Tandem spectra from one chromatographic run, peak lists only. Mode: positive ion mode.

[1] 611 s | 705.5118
strong (>30%): 705.511

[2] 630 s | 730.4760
strong (>30%): 730.473
medium (5-30%): 144.076 177.117 178.115 188.099 333.189

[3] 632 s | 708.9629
strong (>30%): 708.962
medium (5-30%): 133.085 144.072 333.185 378.214

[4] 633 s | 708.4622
strong (>30%): 708.462
medium (5-30%): 133.086 177.111 188.104
weak (<5%): 144.073 210.110 232.125

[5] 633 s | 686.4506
strong (>30%): 686.451
medium (5-30%): 133.087
weak (<5%): 144.078 166.085 177.110 210.112

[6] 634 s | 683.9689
strong (>30%): 133.085 144.078 166.090 177.111 188.103 210.118 377.211

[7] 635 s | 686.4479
strong (>30%): 686.448
medium (5-30%): 144.078 166.088 177.111 221.133
weak (<5%): 133.084 210.119 377.212

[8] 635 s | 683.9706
strong (>30%): 133.088 144.076 177.113 333.178 377.212

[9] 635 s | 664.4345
strong (>30%): 664.434
medium (5-30%): 166.087 177.112 188.099
weak (<5%): 133.089 333.186 661.489

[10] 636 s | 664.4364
strong (>30%): 664.435
weak (<5%): 133.083 144.075 177.113 333.188 377.211

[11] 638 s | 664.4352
strong (>30%): 664.434
medium (5-30%): 133.085 144.074

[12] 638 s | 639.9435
strong (>30%): 133.086 144.077 166.088 177.111 188.106 210.110 377.213 421.245

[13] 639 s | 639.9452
strong (>30%): 133.084 144.075 166.090 177.112 311.299 377.216

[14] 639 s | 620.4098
strong (>30%): 620.409
weak (<5%): 144.076 166.089 177.111 221.145 485.340

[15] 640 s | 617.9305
strong (>30%): 133.088 134.090 144.076 177.112 188.102 613.335 615.460

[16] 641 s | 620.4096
strong (>30%): 620.409
medium (5-30%): 133.085 144.074 166.088
weak (<5%): 177.111 221.142

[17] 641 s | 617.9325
strong (>30%): 133.085 144.075 166.091 177.109 221.133 333.188 377.209 615.437
medium (5-30%): 188.101 210.120 421.238 569.317 613.331

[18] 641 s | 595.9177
strong (>30%): 133.085 144.076 166.086 177.112 188.102 210.118 333.196 377.208

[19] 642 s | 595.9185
strong (>30%): 133.085 144.075 177.112 333.186 377.210 421.238
medium (5-30%): 155.099 166.090 178.120 188.100 221.136 265.161 378.207 419.233 463.256 471.327 569.306

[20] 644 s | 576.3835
strong (>30%): 576.382
medium (5-30%): 144.077 166.087
weak (<5%): 133.085 177.109 188.104 421.237 569.310 573.428

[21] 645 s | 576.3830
strong (>30%): 576.382
medium (5-30%): 133.085 144.077 177.107

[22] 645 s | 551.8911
strong (>30%): 133.084 455.325 469.354

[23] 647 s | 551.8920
strong (>30%): 133.085 144.075 177.111 377.211 421.234 525.281
medium (5-30%): 166.092 188.101

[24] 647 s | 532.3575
strong (>30%): 532.355
medium (5-30%): 133.087 144.076 377.220 525.287

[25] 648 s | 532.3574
strong (>30%): 532.357
medium (5-30%): 133.085 144.076 377.210 525.296
weak (<5%): 166.090 177.110 333.187 526.291

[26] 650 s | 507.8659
strong (>30%): 133.085 144.074 177.110 333.187 377.211

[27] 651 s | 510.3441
strong (>30%): 510.343
medium (5-30%): 144.076 377.216 481.263
weak (<5%): 133.083

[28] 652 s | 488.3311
strong (>30%): 488.329
medium (5-30%): 133.082 166.094 486.384

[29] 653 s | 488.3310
strong (>30%): 488.331

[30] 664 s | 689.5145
strong (>30%): 689.515

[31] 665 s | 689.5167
strong (>30%): 689.518

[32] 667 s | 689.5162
strong (>30%): 689.516

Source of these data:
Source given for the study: Homo sapiens
Acquired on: maXis
Sample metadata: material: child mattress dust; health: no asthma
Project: Mattress Dust
